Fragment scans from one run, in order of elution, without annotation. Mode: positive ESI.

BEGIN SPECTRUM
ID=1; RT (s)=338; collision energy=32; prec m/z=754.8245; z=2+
n,ProductMz,Height
1,754.8265,100
2,110.0714,25
3,129.1023,16
4,661.2745,5
5,673.7910,5
6,163.0711,5
7,634.7863,5
8,848.3708,5
9,633.2759,5
10,1032.4147,4
11,256.1458,4
12,187.0708,4
13,195.0839,4
14,745.8231,4
15,746.3093,3
16,961.3871,3
17,477.2289,3
18,493.2206,3
END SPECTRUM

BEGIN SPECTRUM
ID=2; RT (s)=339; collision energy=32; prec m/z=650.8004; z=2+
n,ProductMz,Height
1,650.8006,100
2,201.1234,51
3,110.0714,36
4,536.7443,21
5,479.2305,15
6,253.0932,14
7,593.2857,12
8,421.7172,12
9,641.7935,12
10,642.2947,12
11,590.3416,11
12,537.2451,10
13,705.3721,9
14,156.1018,8
15,479.7320,8
16,593.7861,8
17,462.2446,7
18,842.4291,7
END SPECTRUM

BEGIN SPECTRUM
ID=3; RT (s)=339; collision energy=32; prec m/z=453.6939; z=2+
n,ProductMz,Height
1,435.6838,100
2,87.0557,53
3,426.6750,48
4,72.0808,40
5,201.1223,34
6,453.6941,32
7,110.0712,30
8,86.0963,29
9,436.1802,27
10,70.0651,26
11,388.6718,25
12,186.1242,24
13,444.6827,18
14,427.1705,16
15,421.6830,16
16,371.1527,15
17,141.1015,15
18,129.1013,14
END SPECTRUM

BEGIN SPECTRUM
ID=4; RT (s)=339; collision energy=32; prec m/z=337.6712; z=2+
n,ProductMz,Height
1,192.0329,100
2,133.0608,85
3,86.0965,69
4,72.0809,62
5,259.0925,44
6,218.8684,37
7,310.0619,29
8,88.0397,28
9,322.9193,27
10,328.0734,27
11,308.9021,27
12,87.0558,26
13,266.0714,25
14,102.0555,24
15,248.0608,23
16,84.0812,23
17,231.1003,22
18,187.0725,21
END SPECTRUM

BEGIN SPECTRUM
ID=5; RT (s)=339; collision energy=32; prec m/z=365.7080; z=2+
n,ProductMz,Height
1,70.0653,100
2,72.0809,87
3,171.1493,50
4,532.2745,36
5,501.2030,36
6,403.2313,17
7,229.1581,16
8,199.1437,15
9,233.1299,12
10,88.0392,10
11,201.1236,9
12,631.3381,9
13,387.1635,9
14,533.2684,8
15,112.0867,8
16,502.2003,7
17,86.0965,7
18,138.0551,7
END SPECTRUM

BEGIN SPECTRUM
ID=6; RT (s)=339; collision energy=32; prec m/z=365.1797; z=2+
n,ProductMz,Height
1,70.0652,100
2,72.0809,61
3,501.2050,41
4,171.1491,38
5,532.2743,30
6,229.1543,18
7,403.2299,14
8,387.1635,13
9,199.1443,11
10,88.0390,11
11,234.0217,10
12,86.0968,8
13,342.7149,8
14,311.1188,8
15,502.2101,8
16,201.1219,7
17,631.3441,7
18,112.0868,7
END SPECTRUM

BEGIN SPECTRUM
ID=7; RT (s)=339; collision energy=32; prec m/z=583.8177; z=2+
n,ProductMz,Height
1,86.0965,100
2,110.0714,81
3,84.0446,67
4,201.1235,55
5,129.1027,33
6,101.0710,32
7,84.0809,22
8,132.1018,21
9,692.0293,20
10,691.6982,19
11,734.7148,18
12,710.7911,17
13,197.1311,17
14,692.3302,15
15,243.1364,15
16,686.0219,12
17,187.1440,11
18,102.0550,11
END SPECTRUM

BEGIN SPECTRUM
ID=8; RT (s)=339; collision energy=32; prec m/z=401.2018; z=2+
n,ProductMz,Height
1,110.0711,100
2,72.0809,53
3,187.1085,44
4,129.1020,40
5,120.0805,40
6,84.0806,28
7,392.7349,23
8,84.0444,20
9,86.0964,19
10,70.0651,17
11,426.7301,16
12,401.1960,15
13,88.0392,15
14,493.2305,14
15,294.7264,12
16,245.8448,11
END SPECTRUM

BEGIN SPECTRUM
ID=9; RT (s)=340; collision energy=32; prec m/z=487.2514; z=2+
n,ProductMz,Height
1,186.1239,100
2,760.3843,56
3,72.0809,42
4,214.1188,36
5,661.3164,23
6,532.2743,21
7,141.1025,18
8,169.0973,16
9,761.3866,16
10,88.0396,14
11,110.0708,12
12,127.0856,11
13,201.1236,10
14,84.0447,9
15,229.1205,8
16,313.1889,6
17,70.0656,6
18,183.1145,6
END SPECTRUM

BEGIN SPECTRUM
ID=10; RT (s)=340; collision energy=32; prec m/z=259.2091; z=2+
n,ProductMz,Height
1,250.6959,100
2,259.2098,94
3,112.1121,41
4,251.1980,33
5,58.0653,29
6,84.0808,26
7,389.2819,26
8,142.0182,13
9,277.0870,12
10,192.0328,12
11,213.1606,11
12,144.6255,10
13,460.3575,9
14,98.0964,8
15,85.0285,8
16,241.6918,8
17,218.8675,6
18,164.9003,6
END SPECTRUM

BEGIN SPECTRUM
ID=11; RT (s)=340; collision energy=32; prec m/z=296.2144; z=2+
n,ProductMz,Height
1,296.2144,100
2,434.3113,24
3,158.1177,20
4,299.0616,17
5,116.0709,15
6,98.0967,9
7,250.1080,8
8,72.0810,5
9,281.0520,5
10,238.1720,5
11,435.3144,5
12,318.2271,4
13,113.0601,4
14,116.1061,4
15,416.3034,3
16,283.0294,2
17,88.0755,2
18,300.2193,2
END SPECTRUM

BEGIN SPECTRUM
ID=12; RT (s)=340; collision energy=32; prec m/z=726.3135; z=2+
n,ProductMz,Height
1,726.3173,100
2,129.1024,26
3,110.0715,25
4,673.7908,11
5,1032.4172,6
6,961.3876,5
7,187.0713,5
8,256.1454,5
9,661.2753,5
10,633.2769,5
11,717.3073,4
12,195.0855,4
13,791.3572,4
14,606.2766,4
15,284.1396,3
16,674.2920,3
17,717.8046,3
18,141.0662,3
END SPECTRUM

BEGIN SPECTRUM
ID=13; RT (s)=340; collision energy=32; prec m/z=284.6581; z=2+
n,ProductMz,Height
1,86.0965,100
2,156.0770,69
3,188.0685,40
4,455.2242,31
5,110.0713,27
6,91.0543,12
7,269.1595,9
8,138.0531,8
9,259.0761,6
10,340.1967,4
11,284.6617,4
12,159.0764,4
13,187.0721,3
14,456.2266,3
15,130.0494,3
16,437.2135,3
17,87.0995,3
18,157.0816,3
END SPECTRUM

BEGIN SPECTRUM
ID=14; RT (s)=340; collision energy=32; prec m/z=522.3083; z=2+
n,ProductMz,Height
1,129.1022,100
2,84.0444,71
3,110.0715,58
4,522.3008,56
5,239.1502,55
6,84.0809,55
7,86.0965,54
8,513.7990,50
9,101.0710,43
10,256.1764,40
11,369.2627,35
12,513.3017,34
13,136.0759,21
14,535.3311,19
15,204.1349,18
16,553.3495,17
17,196.1457,15
18,702.8422,14
END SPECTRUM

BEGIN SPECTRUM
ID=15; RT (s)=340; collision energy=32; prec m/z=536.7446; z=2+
n,ProductMz,Height
1,110.0714,100
2,536.7458,71
3,86.0962,38
4,129.1024,31
5,84.0446,30
6,84.0810,27
7,120.0814,18
8,421.7168,16
9,101.0715,12
10,201.1242,11
11,519.2769,11
12,147.0766,10
13,528.2365,10
14,462.2495,10
15,102.0552,10
16,130.0497,10
17,527.7470,10
18,253.0938,9
END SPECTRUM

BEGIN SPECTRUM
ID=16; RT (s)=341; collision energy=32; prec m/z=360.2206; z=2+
n,ProductMz,Height
1,360.2198,100
2,110.0715,91
3,300.6938,17
4,264.1826,16
5,582.3693,15
6,286.6927,15
7,351.2144,14
8,309.6962,9
9,84.0806,8
10,302.7914,8
11,352.2458,8
12,481.3221,7
13,84.0446,7
14,255.1807,7
15,131.9766,6
16,265.1764,6
17,51.6245,5
18,112.7992,5
END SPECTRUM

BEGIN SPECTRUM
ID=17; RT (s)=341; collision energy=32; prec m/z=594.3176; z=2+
n,ProductMz,Height
1,231.0975,100
2,203.1031,84
3,360.1396,58
4,129.1023,45
5,616.3416,45
6,147.0767,28
7,715.4086,28
8,473.2225,28
9,243.1408,27
10,84.0445,27
11,86.0964,26
12,517.2741,26
13,226.1187,24
14,140.0708,23
15,110.0716,20
16,84.0807,19
17,130.0504,19
18,168.0649,17
END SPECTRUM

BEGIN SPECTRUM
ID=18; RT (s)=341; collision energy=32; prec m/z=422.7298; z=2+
n,ProductMz,Height
1,186.1242,100
2,72.0808,75
3,120.0808,62
4,631.3424,35
5,110.0717,32
6,532.2736,29
7,70.0655,27
8,231.1163,26
9,351.2357,25
10,169.0989,23
11,84.0448,20
12,88.0396,20
13,477.7368,20
14,403.2298,20
15,127.0874,19
16,214.1196,17
17,141.1031,17
18,171.1500,15
END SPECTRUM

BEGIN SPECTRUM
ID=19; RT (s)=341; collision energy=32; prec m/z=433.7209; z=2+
n,ProductMz,Height
1,201.1237,100
2,536.7443,68
3,110.0717,53
4,70.0653,38
5,86.0966,31
6,241.1295,27
7,304.1649,21
8,112.0871,20
9,433.7245,19
10,84.0813,19
11,421.7181,18
12,416.1773,16
13,287.1366,13
14,527.7391,13
15,286.1530,13
16,88.0393,12
17,156.1030,12
18,141.1024,12
END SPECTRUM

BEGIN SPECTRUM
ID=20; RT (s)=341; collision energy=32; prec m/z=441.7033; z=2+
n,ProductMz,Height
1,110.0721,100
2,86.0963,67
3,84.0810,67
4,72.0808,58
5,70.0649,47
6,433.2001,41
7,84.0448,33
8,129.1021,29
9,306.1415,28
10,441.7032,26
11,102.0552,21
12,312.1525,21
13,261.0581,19
14,130.0503,18
15,341.5920,18
16,156.0785,17
17,377.1852,16
18,120.0824,16
END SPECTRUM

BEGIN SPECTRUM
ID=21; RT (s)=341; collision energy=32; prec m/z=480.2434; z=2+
n,ProductMz,Height
1,186.1239,100
2,72.0809,45
3,532.2731,36
4,214.1186,32
5,746.3692,30
6,169.0973,19
7,141.1023,18
8,647.2999,16
9,127.0868,14
10,88.0394,11
11,747.3715,10
12,239.1504,8
13,533.2758,6
14,187.1085,6
15,416.1777,5
16,215.1005,4
17,87.0554,4
18,403.2291,4
END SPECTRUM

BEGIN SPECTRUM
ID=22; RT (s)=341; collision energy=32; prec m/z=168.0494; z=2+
n,ProductMz,Height
1,108.9593,100
2,90.9479,97
3,102.9478,93
4,106.9434,72
5,91.0544,68
6,104.9633,49
7,72.9372,47
8,71.9294,41
9,89.9400,37
10,75.9352,32
11,105.9346,30
12,107.9502,28
13,149.9610,22
14,119.9502,21
15,55.9347,20
16,93.9355,20
17,84.9598,19
18,203.0356,18
END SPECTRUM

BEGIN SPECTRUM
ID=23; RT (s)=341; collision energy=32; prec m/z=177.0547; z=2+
n,ProductMz,Height
1,84.9598,100
2,145.0285,40
3,177.0542,22
4,130.9792,14
5,132.9947,13
6,91.0541,12
7,100.9580,12
8,102.9704,10
9,72.9374,8
10,114.9844,8
11,90.9476,8
12,158.9738,7
13,148.9894,7
14,144.9939,6
15,98.9874,6
16,149.0605,6
17,117.0339,5
18,152.0374,5
END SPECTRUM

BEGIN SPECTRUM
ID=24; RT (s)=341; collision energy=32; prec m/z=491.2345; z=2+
n,ProductMz,Height
1,491.2341,100
2,426.7126,12
3,186.1237,12
4,72.0808,7
5,532.2729,7
6,450.1964,5
7,214.1184,4
8,482.7217,4
9,427.2149,4
10,362.1906,3
11,239.1503,3
12,169.0974,2
13,959.4805,2
14,378.2103,2
15,141.1020,2
16,403.2294,2
17,483.2231,2
18,127.0869,2
END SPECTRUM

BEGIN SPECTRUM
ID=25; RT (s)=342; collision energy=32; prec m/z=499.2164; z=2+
n,ProductMz,Height
1,499.2172,100
2,340.1579,51
3,361.1690,44
4,434.6955,24
5,186.1241,16
6,331.6452,15
7,490.7064,15
8,361.6683,14
9,340.6581,14
10,370.1748,13
11,490.2123,12
12,72.0809,12
13,425.6902,10
14,351.1340,9
15,352.6562,8
16,214.1193,8
17,435.1976,8
18,426.1869,7
END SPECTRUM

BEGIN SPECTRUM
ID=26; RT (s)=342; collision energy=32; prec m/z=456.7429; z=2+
n,ProductMz,Height
1,201.1234,100
2,110.0714,59
3,456.7433,43
4,86.0964,33
5,229.1181,16
6,129.1022,14
7,684.3649,14
8,266.1611,13
9,248.1572,10
10,183.1127,8
11,84.0808,8
12,385.2200,8
13,141.1021,8
14,88.0393,7
15,447.7374,7
16,344.1454,7
17,156.1020,6
18,202.1266,6
END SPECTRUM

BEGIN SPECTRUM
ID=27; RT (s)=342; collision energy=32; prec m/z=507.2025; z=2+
n,ProductMz,Height
1,186.1239,100
2,507.2030,93
3,72.0808,83
4,455.1971,79
5,433.6766,46
6,369.1553,45
7,433.2021,43
8,214.1185,39
9,455.6977,37
10,498.1974,28
11,581.2025,26
12,141.1023,25
13,169.0974,25
14,482.1374,22
15,434.1818,20
16,127.0866,19
17,498.6943,18
18,410.1485,18
END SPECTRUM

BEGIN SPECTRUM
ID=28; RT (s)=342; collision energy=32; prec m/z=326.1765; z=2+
n,ProductMz,Height
1,110.0712,100
2,70.0652,96
3,84.0448,79
4,187.1088,59
5,183.1499,54
6,72.0811,33
7,211.1455,31
8,152.0711,28
9,112.0860,26
10,102.0543,25
11,116.0720,22
12,124.0209,21
13,110.0238,20
14,209.1046,18
15,185.0998,18
16,65.7608,17
17,190.9235,16
END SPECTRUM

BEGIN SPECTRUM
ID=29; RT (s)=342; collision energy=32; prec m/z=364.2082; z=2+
n,ProductMz,Height
1,342.2122,100
2,72.0810,100
3,274.0398,64
4,299.1700,40
5,342.7162,38
6,442.2766,35
7,84.0808,32
8,116.0705,28
9,84.0444,26
10,70.0651,24
11,234.0230,24
12,112.0861,21
13,307.0386,19
14,155.1189,16
15,352.5238,15
16,110.0956,14
17,367.5872,13
18,333.2016,13
END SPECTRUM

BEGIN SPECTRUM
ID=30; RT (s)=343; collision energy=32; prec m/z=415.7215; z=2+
n,ProductMz,Height
1,186.1239,100
2,72.0809,59
3,403.2302,47
4,617.3262,25
5,214.1186,24
6,169.0974,21
7,141.1024,20
8,127.0868,17
9,274.1874,16
10,88.0394,14
11,518.2574,14
12,287.1348,9
13,239.1505,9
14,87.0554,7
15,187.1083,7
16,398.6953,6
17,404.2319,6
18,618.3284,6
END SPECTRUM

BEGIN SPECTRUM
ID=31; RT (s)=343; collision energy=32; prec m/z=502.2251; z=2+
n,ProductMz,Height
1,502.2250,100
2,484.1918,20
3,437.7031,12
4,493.2127,12
5,493.7124,9
6,72.0810,8
7,484.6912,8
8,428.6990,8
9,87.0554,8
10,450.1964,8
11,186.1244,7
12,475.1872,7
13,364.1747,6
14,705.3714,5
15,378.2121,5
16,663.3350,5
17,438.2098,4
18,492.2214,4
END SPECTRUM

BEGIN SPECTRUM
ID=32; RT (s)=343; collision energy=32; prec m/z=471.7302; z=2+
n,ProductMz,Height
1,72.0809,100
2,187.1076,60
3,428.2142,51
4,88.0394,39
5,532.2715,32
6,186.1241,31
7,168.1135,23
8,471.7347,22
9,169.0967,19
10,647.3009,18
11,215.1026,17
12,728.3571,17
13,141.1025,16
14,428.7157,14
15,127.0867,14
16,239.1505,14
17,514.2628,12
18,433.2028,10
END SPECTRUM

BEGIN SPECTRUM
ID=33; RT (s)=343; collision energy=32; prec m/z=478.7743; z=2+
n,ProductMz,Height
1,478.7742,100
2,129.1023,53
3,84.0808,36
4,204.1344,17
5,275.1716,13
6,130.0864,12
7,147.1129,12
8,240.1345,8
9,102.0550,7
10,186.1239,6
11,583.3063,6
12,374.2387,5
13,487.3265,4
14,565.2950,4
15,72.0809,4
16,84.0445,4
17,469.7704,4
18,120.0809,4
END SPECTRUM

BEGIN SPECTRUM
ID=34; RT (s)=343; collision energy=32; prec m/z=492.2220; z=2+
n,ProductMz,Height
1,186.1237,100
2,427.2140,86
3,72.0809,69
4,483.2235,64
5,533.2749,40
6,214.1187,38
7,427.7166,34
8,532.2770,30
9,450.1996,27
10,960.4926,27
11,187.1303,22
12,418.6921,22
13,169.0971,21
14,141.1022,20
15,426.7096,18
16,451.1972,17
17,404.2213,17
18,127.0865,16
END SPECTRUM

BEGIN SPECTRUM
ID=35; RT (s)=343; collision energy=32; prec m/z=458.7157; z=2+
n,ProductMz,Height
1,110.0712,100
2,201.1232,82
3,86.0959,50
4,202.1282,34
5,129.1029,28
6,84.0810,21
7,111.0754,19
8,72.0812,19
9,84.0449,18
10,203.1308,17
11,88.0398,15
12,141.1019,11
13,156.1035,11
14,70.0644,11
END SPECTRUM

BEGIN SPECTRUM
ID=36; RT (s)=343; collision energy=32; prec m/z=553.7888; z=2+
n,ProductMz,Height
1,553.7901,100
2,84.0446,69
3,110.0715,69
4,86.0965,62
5,488.2401,51
6,101.0711,41
7,268.1401,28
8,545.2743,28
9,242.1510,24
10,488.7393,23
11,847.4250,22
12,243.1341,21
13,405.2008,21
14,129.1027,20
15,388.1729,19
16,197.1293,19
17,84.0807,17
18,132.1015,15
END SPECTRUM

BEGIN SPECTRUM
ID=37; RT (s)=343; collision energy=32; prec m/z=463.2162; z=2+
n,ProductMz,Height
1,463.2165,100
2,72.0808,26
3,251.1394,22
4,279.1337,21
5,647.2986,17
6,532.2731,16
7,152.0706,14
8,197.0913,10
9,84.0445,9
10,398.6946,9
11,70.0653,8
12,102.0547,7
13,110.0716,7
14,394.1598,7
15,86.0967,6
16,239.1515,5
17,261.1236,5
18,112.0870,5
END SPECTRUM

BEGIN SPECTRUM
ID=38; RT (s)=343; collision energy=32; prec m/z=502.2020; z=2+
n,ProductMz,Height
1,72.0809,100
2,86.0964,64
3,84.0444,43
4,484.1887,42
5,110.0714,39
6,437.7055,35
7,185.1647,32
8,493.2123,26
9,493.7102,22
10,102.0552,21
11,475.1852,19
12,87.0553,19
13,484.6970,18
14,130.0499,18
15,450.1946,17
16,84.0809,16
17,364.1776,16
18,129.1021,16
END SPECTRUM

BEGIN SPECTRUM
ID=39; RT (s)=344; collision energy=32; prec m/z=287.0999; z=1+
n,ProductMz,Height
1,270.0726,100
2,123.0537,49
3,190.0732,40
4,152.0313,29
5,169.0587,28
6,70.0651,26
END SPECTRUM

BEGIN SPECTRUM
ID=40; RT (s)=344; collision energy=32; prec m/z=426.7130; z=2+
n,ProductMz,Height
1,426.7127,100
2,362.1916,17
3,403.2303,11
4,186.1240,11
5,274.1866,9
6,450.1975,7
7,72.0808,6
8,362.6922,5
9,214.1176,4
10,378.2090,4
11,830.4350,4
12,239.1512,3
13,175.1199,3
14,418.1995,3
15,287.1358,2
16,70.0651,2
17,701.3769,2
18,169.0970,2
END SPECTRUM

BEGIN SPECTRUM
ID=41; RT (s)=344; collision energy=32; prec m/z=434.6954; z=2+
n,ProductMz,Height
1,434.6955,100
2,370.1743,59
3,340.1579,48
4,361.1687,31
5,70.0652,29
6,142.0477,21
7,290.0860,17
8,370.6736,15
9,340.6569,15
10,331.6451,14
11,361.6653,13
12,426.1867,11
13,72.0808,11
14,186.1242,10
15,158.0436,10
16,425.6877,8
17,351.1374,8
18,201.1239,8
END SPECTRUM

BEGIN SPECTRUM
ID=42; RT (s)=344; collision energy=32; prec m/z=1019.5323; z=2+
n,ProductMz,Height
1,1019.5245,100
2,855.9201,10
3,856.4191,6
4,197.1291,6
5,215.1389,5
6,967.0040,5
7,187.1441,5
8,967.5062,5
9,803.4022,4
10,1011.0167,4
11,216.0985,3
12,794.4039,3
13,794.8937,3
14,746.8652,3
15,295.1401,3
16,226.1198,3
17,1011.5146,3
18,910.4619,2
END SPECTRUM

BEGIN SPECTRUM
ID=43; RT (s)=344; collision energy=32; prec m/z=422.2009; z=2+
n,ProductMz,Height
1,70.0652,100
2,229.1547,33
3,615.2674,18
4,70.0289,17
5,88.0394,11
6,616.2276,10
7,185.0564,9
8,186.1245,9
9,598.2231,8
10,86.0963,8
11,614.3187,7
12,501.2137,7
13,356.6541,6
14,230.0769,6
15,87.0554,5
16,72.0803,5
17,399.6952,5
18,110.0708,5
END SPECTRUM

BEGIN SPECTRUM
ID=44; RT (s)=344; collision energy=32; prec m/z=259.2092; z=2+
n,ProductMz,Height
1,250.6958,100
2,112.1124,35
3,58.0655,28
4,85.0286,27
5,251.1963,27
6,389.2821,23
7,84.0809,23
8,213.1629,12
9,218.8688,11
10,86.0316,11
11,164.8993,10
12,200.1005,8
13,219.1629,7
14,460.3521,7
15,98.0963,7
16,84.0449,6
17,241.6923,6
18,244.9316,5
END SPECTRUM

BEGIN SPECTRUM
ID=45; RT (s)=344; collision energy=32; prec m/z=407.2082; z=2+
n,ProductMz,Height
1,72.0809,100
2,88.0395,59
3,403.2314,53
4,363.6937,49
5,187.1079,48
6,518.2598,31
7,398.6937,23
8,168.1133,22
9,274.1885,20
10,169.0969,18
11,70.0654,16
12,110.0720,15
13,215.1028,14
14,141.1018,14
15,726.3682,13
16,287.1344,12
17,364.1936,12
18,127.0869,12
END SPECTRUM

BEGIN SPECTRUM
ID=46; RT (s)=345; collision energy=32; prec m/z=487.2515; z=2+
n,ProductMz,Height
1,186.1237,100
2,760.3853,57
3,72.0809,57
4,214.1194,37
5,110.0715,26
6,169.0977,20
7,141.1018,20
8,532.2670,19
9,661.3069,19
10,201.1242,19
11,86.0966,16
12,88.0391,15
13,761.3821,14
14,127.0863,11
15,84.0804,11
16,129.1025,10
17,229.1169,9
18,70.0651,9
END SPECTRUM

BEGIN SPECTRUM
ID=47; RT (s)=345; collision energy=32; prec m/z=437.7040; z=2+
n,ProductMz,Height
1,437.7045,100
2,373.1834,44
3,110.0714,33
4,86.0965,24
5,84.0443,17
6,72.0807,16
7,129.1024,16
8,428.6945,14
9,84.0809,13
10,364.1767,11
11,373.6812,9
12,87.0551,9
13,236.1341,9
14,663.3393,9
15,705.3743,8
16,70.0651,8
17,138.7206,7
18,429.1935,7
END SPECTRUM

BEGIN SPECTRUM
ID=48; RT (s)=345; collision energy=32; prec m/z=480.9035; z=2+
n,ProductMz,Height
1,186.1240,100
2,746.3639,40
3,532.2723,39
4,72.0807,36
5,214.1192,35
6,141.1034,22
7,169.0981,17
8,747.3773,16
9,647.3208,13
10,515.6083,13
11,151.5324,11
12,469.7747,11
13,76.3479,10
END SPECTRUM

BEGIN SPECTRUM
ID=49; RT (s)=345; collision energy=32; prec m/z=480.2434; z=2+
n,ProductMz,Height
1,186.1242,100
2,746.3784,47
3,532.2690,44
4,72.0807,35
5,214.1190,30
6,141.1023,19
7,169.0968,18
8,647.2979,17
9,127.0868,16
10,533.2755,11
11,88.0394,11
12,239.1520,9
13,747.3520,9
14,109.2450,6
15,96.9286,6
END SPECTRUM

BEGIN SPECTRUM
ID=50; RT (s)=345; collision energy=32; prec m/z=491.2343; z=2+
n,ProductMz,Height
1,491.2335,100
2,86.0964,52
3,136.0757,37
4,72.0808,32
5,110.0712,21
6,580.8015,19
7,74.0597,17
8,84.0807,15
9,129.1030,15
10,84.0444,14
11,630.3268,12
12,426.7144,12
13,630.8302,11
14,119.0816,11
15,581.2945,11
16,230.1142,10
17,186.1236,8
18,245.0759,8
END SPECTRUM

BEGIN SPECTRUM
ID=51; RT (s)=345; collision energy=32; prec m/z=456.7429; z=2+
n,ProductMz,Height
1,84.0445,100
2,86.0965,85
3,201.1238,71
4,110.0715,64
5,129.1024,29
6,84.0809,23
7,101.0712,19
8,72.0807,15
9,70.0651,13
10,132.1017,13
11,88.0393,12
12,202.1276,9
13,229.1199,8
14,141.1030,8
15,87.1001,6
16,197.1291,6
17,129.0667,6
18,85.0480,6
END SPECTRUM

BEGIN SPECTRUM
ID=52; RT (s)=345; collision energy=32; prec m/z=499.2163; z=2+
n,ProductMz,Height
1,72.0809,100
2,86.0965,67
3,110.0713,45
4,84.0444,42
5,185.1651,31
6,129.1021,20
7,84.0810,19
8,130.0501,19
9,102.0550,18
10,101.0714,17
11,566.2916,17
12,147.0770,14
13,566.0002,11
14,213.1596,10
15,74.0602,8
16,241.0803,8
17,533.2694,8
18,749.3793,7
END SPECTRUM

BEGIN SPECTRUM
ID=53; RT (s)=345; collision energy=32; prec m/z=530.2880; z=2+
n,ProductMz,Height
1,203.1027,100
2,231.0979,85
3,129.1023,60
4,84.0444,52
5,86.0964,48
6,110.0716,41
7,243.1406,35
8,360.1394,34
9,147.0766,31
10,140.0706,29
11,226.1188,27
12,488.2846,27
13,84.0807,25
14,101.0708,24
15,829.4833,24
16,130.0499,24
17,587.3572,23
18,74.0600,22
END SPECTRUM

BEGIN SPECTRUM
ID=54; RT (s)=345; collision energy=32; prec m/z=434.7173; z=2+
n,ProductMz,Height
1,70.0652,100
2,370.1754,33
3,229.1560,31
4,340.1562,27
5,110.0717,25
6,201.1239,21
7,86.0967,20
8,113.0714,17
9,361.1684,16
10,640.2736,14
11,623.2479,13
12,88.0391,12
13,426.1888,12
14,72.0805,12
15,84.0805,11
16,255.1059,11
17,536.7443,10
18,331.6468,9
END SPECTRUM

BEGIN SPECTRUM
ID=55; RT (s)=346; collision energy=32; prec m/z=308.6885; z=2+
n,ProductMz,Height
1,110.0716,100
2,308.6900,100
3,479.3109,31
4,299.6820,23
5,262.8950,14
6,218.8673,10
7,434.2854,10
8,86.0962,9
9,480.3115,8
10,84.0810,8
11,72.0809,8
12,300.1878,7
13,403.2225,7
14,294.9207,6
15,208.8840,6
16,318.2325,6
17,356.5097,6
18,54.1833,5
END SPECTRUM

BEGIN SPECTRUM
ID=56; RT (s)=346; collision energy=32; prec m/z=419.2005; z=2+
n,ProductMz,Height
1,86.0964,100
2,110.0717,89
3,84.0444,67
4,70.0652,64
5,129.1028,48
6,72.0809,40
7,84.0808,28
8,101.0705,24
9,216.0310,19
10,526.3752,19
11,302.8055,18
12,130.0482,17
13,141.1030,17
14,63.7606,17
15,424.7148,16
16,187.1452,16
17,100.9490,15
18,190.9917,15
END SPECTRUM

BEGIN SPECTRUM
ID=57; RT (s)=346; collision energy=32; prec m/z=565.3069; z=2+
n,ProductMz,Height
1,110.0715,100
2,749.3815,54
3,86.0965,49
4,84.0444,48
5,129.1024,47
6,171.1496,45
7,201.1238,36
8,84.0809,33
9,147.0768,30
10,560.2923,28
11,130.0499,25
12,775.4191,21
13,532.9447,20
14,101.0716,17
15,243.1400,16
16,517.2760,14
17,628.3079,14
18,676.3567,14
END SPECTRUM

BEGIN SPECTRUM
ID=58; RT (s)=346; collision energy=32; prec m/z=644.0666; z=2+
n,ProductMz,Height
1,110.0715,100
2,185.1651,84
3,639.3114,67
4,639.0579,57
5,129.1023,56
6,639.5624,53
7,101.0710,49
8,638.8098,49
9,130.0499,48
10,147.0767,44
11,644.0606,43
12,632.3047,37
13,639.8138,36
14,213.1594,33
15,640.0620,28
16,628.3029,28
17,102.0552,25
18,632.5541,24
END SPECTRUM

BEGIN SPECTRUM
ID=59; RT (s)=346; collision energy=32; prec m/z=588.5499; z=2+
n,ProductMz,Height
1,110.0714,100
2,84.0443,49
3,129.1027,44
4,86.0965,38
5,156.0770,35
6,84.0810,34
7,101.0705,19
8,583.7807,14
9,102.0554,14
10,176.1197,13
11,584.8087,12
12,215.1413,12
13,130.0502,11
14,147.0777,11
15,579.7842,11
16,584.0294,11
17,573.0140,11
18,201.1221,10
END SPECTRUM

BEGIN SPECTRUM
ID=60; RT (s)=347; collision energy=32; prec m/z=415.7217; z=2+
n,ProductMz,Height
1,186.1240,100
2,72.0810,58
3,403.2291,50
4,617.3204,41
5,169.0991,31
6,214.1185,29
7,518.2603,23
8,274.1891,23
9,141.1024,20
10,127.0872,13
11,398.6924,13
12,239.1514,12
13,164.3714,11
14,194.9879,10
15,107.4150,9
END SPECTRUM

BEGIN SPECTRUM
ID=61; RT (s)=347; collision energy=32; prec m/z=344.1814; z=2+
n,ProductMz,Height
1,120.0657,100
2,197.1289,49
3,86.0964,22
4,74.0600,19
5,102.0551,19
6,326.1717,16
7,129.0663,16
8,84.0446,8
9,116.0710,7
10,297.8746,6
11,129.1016,6
12,201.1260,6
13,84.7962,5
14,154.0512,5
15,53.3325,5
16,56.0499,4
17,89.0337,4
END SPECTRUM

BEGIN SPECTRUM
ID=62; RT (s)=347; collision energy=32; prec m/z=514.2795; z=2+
n,ProductMz,Height
1,110.0714,100
2,72.0809,97
3,86.0965,93
4,84.0445,76
5,136.0758,54
6,129.1021,31
7,185.1647,26
8,84.0808,25
9,101.0710,25
10,102.0551,24
11,130.0497,23
12,129.0666,23
13,201.1231,21
14,147.0761,18
15,156.0770,16
16,240.0962,16
17,239.1503,15
18,550.3040,12
END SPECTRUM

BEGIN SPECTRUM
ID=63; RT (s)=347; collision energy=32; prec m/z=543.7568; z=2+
n,ProductMz,Height
1,86.0964,100
2,84.0444,66
3,129.1022,56
4,84.0809,47
5,185.1656,42
6,538.7723,41
7,110.0715,40
8,647.0071,38
9,203.1020,32
10,101.0710,31
11,147.0763,31
12,102.0546,24
13,130.0504,24
14,543.7648,23
15,647.3270,22
16,234.1069,19
17,231.0967,19
18,641.3326,17
END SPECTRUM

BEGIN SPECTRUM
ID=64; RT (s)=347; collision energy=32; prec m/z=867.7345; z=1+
n,ProductMz,Height
1,86.0967,100
2,110.0717,88
3,72.0810,76
4,84.0449,73
5,101.0714,68
6,185.1660,58
7,70.0660,38
8,138.0546,33
9,841.3958,33
10,125.8626,31
11,129.1031,31
12,275.3067,29
13,151.8506,26
END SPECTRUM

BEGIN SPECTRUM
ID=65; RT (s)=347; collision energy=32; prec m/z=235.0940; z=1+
n,ProductMz,Height
1,235.0949,100
2,220.9836,9
3,207.0577,7
END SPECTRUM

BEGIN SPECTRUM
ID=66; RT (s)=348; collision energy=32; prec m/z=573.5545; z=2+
n,ProductMz,Height
1,86.0965,100
2,185.1647,73
3,129.1025,59
4,84.0447,45
5,84.0810,38
6,110.0719,31
7,102.0552,28
8,101.0711,26
9,213.1595,25
10,681.6689,23
11,659.6612,19
12,231.0942,19
13,681.9918,16
14,564.7886,15
15,209.0918,15
16,184.1086,14
17,644.6634,14
18,226.1194,14
END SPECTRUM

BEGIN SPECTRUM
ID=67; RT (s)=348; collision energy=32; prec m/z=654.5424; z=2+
n,ProductMz,Height
1,110.0718,100
2,129.1022,67
3,185.1646,41
4,644.5462,24
5,101.0706,20
6,147.0761,18
7,640.8556,18
8,130.0493,17
9,213.1624,16
10,102.0546,15
11,629.2934,14
12,302.7847,14
13,648.9413,12
14,649.2590,12
15,201.1228,11
16,140.0716,11
17,562.8280,10
18,866.4187,10
END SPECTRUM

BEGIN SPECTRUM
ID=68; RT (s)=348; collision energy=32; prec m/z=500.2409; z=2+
n,ProductMz,Height
1,110.0716,100
2,86.0967,54
3,84.0446,48
4,72.0810,37
5,129.1027,32
6,84.0807,29
7,136.0763,22
8,130.0508,15
9,102.0557,14
10,147.0769,13
11,101.0717,13
12,70.0658,13
13,185.1655,12
14,237.1284,12
15,156.0764,11
16,87.0557,10
17,201.1238,9
18,225.0966,9
END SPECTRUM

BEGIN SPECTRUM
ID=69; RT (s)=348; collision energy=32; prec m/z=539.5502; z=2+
n,ProductMz,Height
1,86.0964,100
2,129.1023,79
3,84.0808,62
4,528.0226,46
5,527.7748,45
6,551.2438,44
7,185.1653,43
8,84.0445,39
9,528.2761,34
10,608.8228,32
11,133.0612,27
12,680.2789,23
13,523.2522,23
14,523.5155,22
15,609.3230,22
16,641.3332,21
17,102.0549,20
18,101.0711,19
END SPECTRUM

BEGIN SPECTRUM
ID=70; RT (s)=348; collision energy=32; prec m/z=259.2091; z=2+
n,ProductMz,Height
1,250.6970,100
2,259.2087,91
3,112.1125,44
4,164.8988,33
5,218.8680,30
6,58.0655,27
7,251.1999,26
8,183.9129,23
9,389.2728,22
10,202.9117,21
11,84.0810,19
12,227.9410,18
13,216.4588,15
14,127.0507,14
15,138.6236,13
16,212.9502,12
17,163.9794,10
END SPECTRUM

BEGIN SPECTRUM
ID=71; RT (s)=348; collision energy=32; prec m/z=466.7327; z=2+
n,ProductMz,Height
1,129.1026,100
2,84.0812,56
3,86.0964,54
4,529.3069,51
5,110.0717,48
6,84.0448,36
7,70.0656,34
8,265.1585,24
9,416.2241,22
10,72.0809,21
11,420.2374,16
12,240.1368,16
13,578.8286,13
14,460.2475,12
15,432.2530,12
16,265.6595,11
17,530.3212,9
18,115.0882,9
END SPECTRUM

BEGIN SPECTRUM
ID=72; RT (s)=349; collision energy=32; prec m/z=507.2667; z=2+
n,ProductMz,Height
1,201.1237,100
2,507.2679,85
3,110.0715,69
4,86.0966,44
5,129.1024,26
6,229.1188,22
7,266.1624,17
8,84.0807,13
9,498.2632,12
10,344.1426,11
11,785.4074,11
12,486.2710,9
13,393.2134,9
14,183.1136,8
15,202.1269,7
16,447.7357,7
17,498.7594,7
18,141.1026,7
END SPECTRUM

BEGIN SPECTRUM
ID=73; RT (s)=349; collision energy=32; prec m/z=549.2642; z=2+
n,ProductMz,Height
1,110.0715,100
2,86.0965,88
3,549.2688,88
4,84.0808,44
5,84.0445,42
6,129.1022,41
7,130.0500,33
8,187.1078,31
9,185.1642,30
10,147.0762,28
11,156.0768,24
12,452.2260,23
13,161.0916,22
14,101.0708,18
15,189.0865,18
16,669.3232,17
17,540.2673,15
18,284.1358,14
END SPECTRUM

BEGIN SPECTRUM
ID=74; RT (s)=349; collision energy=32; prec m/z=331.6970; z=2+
n,ProductMz,Height
1,322.6915,100
2,313.6883,65
3,331.6962,57
4,323.1905,34
5,175.1187,28
6,312.1780,28
7,110.0716,21
8,70.0648,20
9,314.1882,15
10,156.5939,13
11,302.8128,11
12,156.0760,9
13,112.0880,9
14,98.9850,9
15,60.0560,8
16,81.0694,8
17,113.9611,7
18,222.4947,7
END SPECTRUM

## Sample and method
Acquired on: Thermo Q Exactive HF-X Orbitrap
Preparation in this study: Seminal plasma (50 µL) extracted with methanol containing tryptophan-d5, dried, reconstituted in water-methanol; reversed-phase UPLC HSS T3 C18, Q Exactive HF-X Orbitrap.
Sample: run type: pooled QC; material: Seminal plasma; chromatography: Reversed phase; Acquity UPLC HSS T3 C18 (100 x 2.1mm, 1.8um)
Title: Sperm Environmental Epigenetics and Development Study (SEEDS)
